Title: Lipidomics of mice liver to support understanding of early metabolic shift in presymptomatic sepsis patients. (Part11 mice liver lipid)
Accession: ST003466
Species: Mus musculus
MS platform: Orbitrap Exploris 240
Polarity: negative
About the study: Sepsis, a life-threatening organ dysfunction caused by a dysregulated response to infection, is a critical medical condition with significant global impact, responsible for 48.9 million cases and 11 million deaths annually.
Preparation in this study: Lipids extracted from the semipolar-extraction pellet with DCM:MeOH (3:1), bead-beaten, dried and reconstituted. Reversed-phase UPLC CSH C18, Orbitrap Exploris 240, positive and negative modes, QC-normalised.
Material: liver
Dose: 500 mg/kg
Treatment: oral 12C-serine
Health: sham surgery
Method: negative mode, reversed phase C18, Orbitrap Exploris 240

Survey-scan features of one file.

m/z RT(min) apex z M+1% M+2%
780.581 14.40 2.1e5 1 54 -
1306.208 14.40 2.0e5 - - -
341.049 14.40 1.6e5 - - -
1343.163 14.41 2.5e5 - - -
1224.228 14.41 2.2e5 - - -
1348.157 14.41 1.7e5 - - -
1223.226 14.41 1.5e5 - - -
1373.163 14.41 1.5e5 - - -
1225.226 14.43 3.4e5 1 71 54
1097.201 14.44 1.0e6 1 103 106
242.943 14.44 9.9e5 - - -
1187.251 14.44 8.4e5 1 117 -
966.194 14.44 6.2e5 1 76 53
1367.153 14.44 4.2e5 1 127 -
875.145 14.44 3.1e5 1 74 55
1254.215 14.44 2.1e5 1 50 -
1427.126 14.44 1.9e5 - - -
1120.207 14.44 1.7e5 - - -
1488.227 14.44 1.7e5 - - -
1266.139 14.44 1.5e5 - - -
248.900 14.44 1.3e5 - - -
387.097 14.45 9.6e5 1 38 28
1408.324 14.45 7.3e5 1 117 -
1458.205 14.45 6.5e5 1 94 77
1421.345 14.45 6.4e5 1 119 -
1222.132 14.45 6.3e5 1 50 28
965.195 14.45 6.3e5 - - -
298.047 14.45 5.2e5 - - -
1357.192 14.45 4.8e5 1 58 29
299.044 14.45 4.2e5 - - -
1398.571 14.45 3.2e5 - - -
288.936 14.45 2.9e5 - - -
877.215 14.45 2.7e5 1 58 35
362.941 14.45 2.5e5 - - -
1301.244 14.45 2.4e5 1 112 -
1395.124 14.45 2.4e5 1 133 -
201.071 14.45 2.1e5 - - -
203.074 14.45 2.0e5 - - -
952.237 14.45 1.8e5 1 76 -
254.917 14.45 1.5e5 - - -
1444.240 14.45 1.4e5 - - -
640.839 14.45 1.3e5 - - -
463.896 14.45 1.3e5 - - -
1307.186 14.46 1.1e6 1 127 -
1294.226 14.46 9.0e5 1 114 87
1099.273 14.46 8.5e5 1 80 83
203.087 14.46 6.1e5 - - -
1457.203 14.46 4.5e5 - - -
1173.291 14.46 3.5e5 1 102 85
294.954 14.46 2.9e5 - - -
1026.254 14.46 1.9e5 1 81 -
1430.333 14.46 1.8e5 1 131 87
712.838 14.46 1.7e5 - - -
1474.208 14.46 1.7e5 - - -
322.904 14.46 1.4e5 - - -
492.898 14.46 1.4e5 - - -
1299.221 14.46 1.4e5 - - -
1263.141 14.46 1.3e5 1 122 -
1481.303 14.46 1.3e5 - - -
227.494 14.46 1.3e5 - - -
1233.256 14.47 7.1e5 1 120 105
1341.264 14.47 4.0e5 1 53 32
1476.212 14.47 3.0e5 1 88 68
650.868 14.47 2.4e5 - - -
718.855 14.47 1.7e5 - - -
395.908 14.47 1.4e5 - - -
1486.231 14.48 2.3e5 1 83 -
1427.337 14.48 1.7e5 1 112 -
1485.230 14.48 1.5e5 - - -
259.934 14.48 1.3e5 - - -
1475.211 14.49 1.7e5 - - -
1306.204 14.54 2.5e5 - - -
1426.166 14.54 1.4e5 - - -
1284.195 14.55 5.2e5 1 119 103
1361.210 14.55 4.9e5 1 113 -
1283.194 14.55 3.9e5 - - -
1313.210 14.55 2.9e5 - - -
1315.208 14.55 1.3e5 - - -
694.635 14.56 3.6e5 1 51 -
1253.215 14.56 3.0e5 - - -
1372.167 14.56 2.2e5 - - -
299.002 14.56 1.9e5 - - -
256.955 14.56 1.8e5 - - -
341.049 14.56 1.6e5 - - -
493.242 14.57 2.1e5 1 23 -
684.608 14.57 1.5e5 1 55 -
1314.212 14.58 1.8e5 - - -
1375.246 14.58 1.5e5 - - -
1331.306 14.59 1.2e6 1 115 -
1233.257 14.59 9.7e5 1 113 -
1227.225 14.59 1.9e5 1 65 43
1426.339 14.59 1.3e5 1 75 -
1352.230 14.59 1.3e5 - - -
1025.161 14.60 3.0e5 1 94 91
1382.299 14.60 2.5e5 1 121 94
1342.189 14.60 2.2e5 1 84 -
1381.302 14.60 1.8e5 - - -
1116.212 14.60 1.7e5 1 108 -
1097.201 14.61 4.7e5 - - -
1225.226 14.61 3.3e5 - - -
